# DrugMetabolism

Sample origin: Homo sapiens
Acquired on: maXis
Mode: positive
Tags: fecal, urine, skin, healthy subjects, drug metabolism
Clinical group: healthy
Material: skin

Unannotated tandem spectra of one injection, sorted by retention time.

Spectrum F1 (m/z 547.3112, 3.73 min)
m, 5-20%: 213.111,227.124,359.203,369.221,387.211,511.288. s, 20-50%: 171.102,338.105,341.189,529.291,545.271,545.306,545.343. vs, above 50% of base peak: 337.103.

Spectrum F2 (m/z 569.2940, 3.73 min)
m, 5-20%: 143.108,149.057,217.154,227.128,229.138,239.160,245.135,251.125,566.430,567.221. s, 20-50%: 566.377,567.311,567.359. vs, above 50% of base peak: 569.294.

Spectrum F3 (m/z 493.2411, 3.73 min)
m, 5-20%: 109.063,155.066,158.053,167.103,189.128,207.169,235.102,245.143,339.191,433.261,476.310,490.282. s, 20-50%: 491.292. vs, above 50% of base peak: 493.242.

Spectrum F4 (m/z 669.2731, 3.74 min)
w, below 5%: 227.142,489.206,666.409. m, 5-20%: 337.201,338.108,354.104,549.232,609.249,610.260,667.328,667.358. vs, above 50% of base peak: 337.104,353.099,669.271.

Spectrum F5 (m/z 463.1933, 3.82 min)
w, below 5%: 150.098,161.134,187.077,305.231,343.236,345.197,401.264,429.305,460.240. m, 5-20%: 243.083,341.155,460.332,461.266. vs, above 50% of base peak: 463.194.

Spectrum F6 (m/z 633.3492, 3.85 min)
s, 20-50%: 245.142,280.251,317.293,399.245,570.332,631.311. vs, above 50% of base peak: 227.124,265.141,316.282,319.223,415.230,445.248,595.336,631.351.

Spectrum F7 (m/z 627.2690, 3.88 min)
m, 5-20%: 227.126,311.183,337.100,453.180,457.175,471.182,623.033,624.302,625.350. s, 20-50%: 439.167,624.033,625.245,625.325. vs, above 50% of base peak: 627.274.

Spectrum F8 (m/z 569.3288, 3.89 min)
w, below 5%: 228.119,261.107,367.209,413.211. m, 5-20%: 227.124,337.111,349.167,537.353,553.335,566.302,566.375,567.288,567.346. vs, above 50% of base peak: 569.331.

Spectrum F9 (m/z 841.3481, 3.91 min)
w, below 5%: 143.104,221.134,291.198,395.251,464.278,601.272,661.264,722.321,782.322,838.422,839.494. m, 5-20%: 721.307. s, 20-50%: 781.329. vs, above 50% of base peak: 841.345.

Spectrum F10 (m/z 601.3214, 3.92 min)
m, 5-20%: 117.083,175.130,189.116,227.125,365.130,397.222,414.219,415.225,565.289,584.316. s, 20-50%: 413.218,583.310,599.341. vs, above 50% of base peak: 598.326.

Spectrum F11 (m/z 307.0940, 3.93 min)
w, below 5%: 99.072,125.093,139.108,228.106,246.078,249.225,271.173,291.196,298.138,305.153. m, 5-20%: 227.056,245.070,263.080. vs, above 50% of base peak: 307.093.

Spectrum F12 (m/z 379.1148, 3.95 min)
w, below 5%: 149.050,199.055,286.155,357.680,360.253,377.014. m, 5-20%: 170.098,194.117,249.138,360.200,366.709,377.182,377.222. vs, above 50% of base peak: 379.117.

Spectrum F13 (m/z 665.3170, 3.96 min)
m, 5-20%: 223.105,337.229,340.215,352.178,435.226,482.254. s, 20-50%: 223.137,227.123,337.107,351.202,663.320,663.369,663.428. vs, above 50% of base peak: 665.315.

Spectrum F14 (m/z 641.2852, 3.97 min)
w, below 5%: 125.092,213.110,227.053,638.404. m, 5-20%: 227.123,245.067,337.105,397.154,453.180,471.187,472.194,625.319,639.338. vs, above 50% of base peak: 641.284.

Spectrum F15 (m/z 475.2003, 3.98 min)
m, 5-20%: 123.037,275.126,285.189,416.190,459.329. s, 20-50%: 150.059,219.126,415.184,472.267,473.258,473.295. vs, above 50% of base peak: 149.057,163.071,475.207.

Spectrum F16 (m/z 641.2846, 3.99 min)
m, 5-20%: 227.124,245.069,263.076,331.195,337.102,338.107,379.247,455.174,471.189,639.286,639.444. s, 20-50%: 453.180,639.339. vs, above 50% of base peak: 641.283.

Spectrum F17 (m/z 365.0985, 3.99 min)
w, below 5%: 114.062,243.092,249.147,251.133,255.056,346.193,363.148,363.203,363.236. m, 5-20%: 180.984,217.142,223.139,241.140. vs, above 50% of base peak: 365.098.

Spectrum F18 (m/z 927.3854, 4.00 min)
w, below 5%: 169.085,365.208,371.319,425.230,437.199,563.350,679.098,747.305,807.339,809.329,869.364. m, 5-20%: 867.363,868.366. vs, above 50% of base peak: 927.383.

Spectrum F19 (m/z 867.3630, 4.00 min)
w, below 5%: 227.126,365.218,437.188,449.306,662.390,747.305,759.684,808.349,829.200,865.405,865.464,865.520. m, 5-20%: 807.347. vs, above 50% of base peak: 867.362.

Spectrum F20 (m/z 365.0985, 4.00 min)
m, 5-20%: 162.979,181.009,227.203,231.132,237.050,311.116,313.146,326.185,345.238,355.182,363.175. s, 20-50%: 363.214. vs, above 50% of base peak: 180.987,365.099.

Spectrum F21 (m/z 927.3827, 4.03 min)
w, below 5%: 365.209,437.193,477.153,507.241,567.248,687.300,747.316,808.349,869.351,925.533. m, 5-20%: 807.336,868.371. s, 20-50%: 867.364. vs, above 50% of base peak: 927.385.

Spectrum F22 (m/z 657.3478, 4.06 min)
m, 5-20%: 125.095,416.241,621.324,640.345,655.391. s, 20-50%: 228.126,337.102,397.221,415.227,639.343,655.351. vs, above 50% of base peak: 227.127,469.243,470.248.

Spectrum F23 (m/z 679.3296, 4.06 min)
m, 5-20%: 335.224,338.098,365.190,367.206,381.125,676.335,677.321,677.363. s, 20-50%: 337.104,366.140,677.417,677.441. vs, above 50% of base peak: 365.136,679.331.

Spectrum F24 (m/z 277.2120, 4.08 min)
m, 5-20%: 97.097,99.073,109.060,133.096,137.135,139.109,143.078,147.112,163.149,193.153,201.069,241.189,259.185. vs, above 50% of base peak: 277.215.

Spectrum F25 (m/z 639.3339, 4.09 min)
m, 5-20%: 227.127,335.217,336.219,337.099,357.258,382.131,401.226,591.658,594.330,635.440,636.368,636.432. s, 20-50%: 637.327. vs, above 50% of base peak: 639.338.

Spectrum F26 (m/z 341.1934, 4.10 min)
w, below 5%: 123.079,181.125,225.110,266.077,323.271. m, 5-20%: 105.027,164.073,325.198,339.115,339.182,339.214,339.252. s, 20-50%: 163.071. vs, above 50% of base peak: 341.197.

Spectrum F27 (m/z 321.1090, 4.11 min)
m, 5-20%: 153.091,163.109,165.123,183.091,191.096,192.116,204.128,249.175,276.201,300.706,301.214,319.111,319.189. vs, above 50% of base peak: 321.109.

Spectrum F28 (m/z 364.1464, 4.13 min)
s, 20-50%: 163.090,269.136,334.319. vs, above 50% of base peak: 123.035,155.097,243.097,295.176,340.161,341.133,342.134,348.216,359.139,362.206,364.146.

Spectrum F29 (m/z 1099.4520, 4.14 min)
w, below 5%: 95.043,176.111,620.291,739.318,859.368,912.861,919.408,933.126,980.417,1040.403,1096.495. m, 5-20%: 1039.428,1040.455. vs, above 50% of base peak: 1099.455.

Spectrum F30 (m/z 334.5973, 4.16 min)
w, below 5%: 151.059,215.022,249.047,267.053,273.074,301.036,319.054. m, 5-20%: 160.986,178.997,197.008,285.064. s, 20-50%: 105.028,150.059. vs, above 50% of base peak: 149.056.
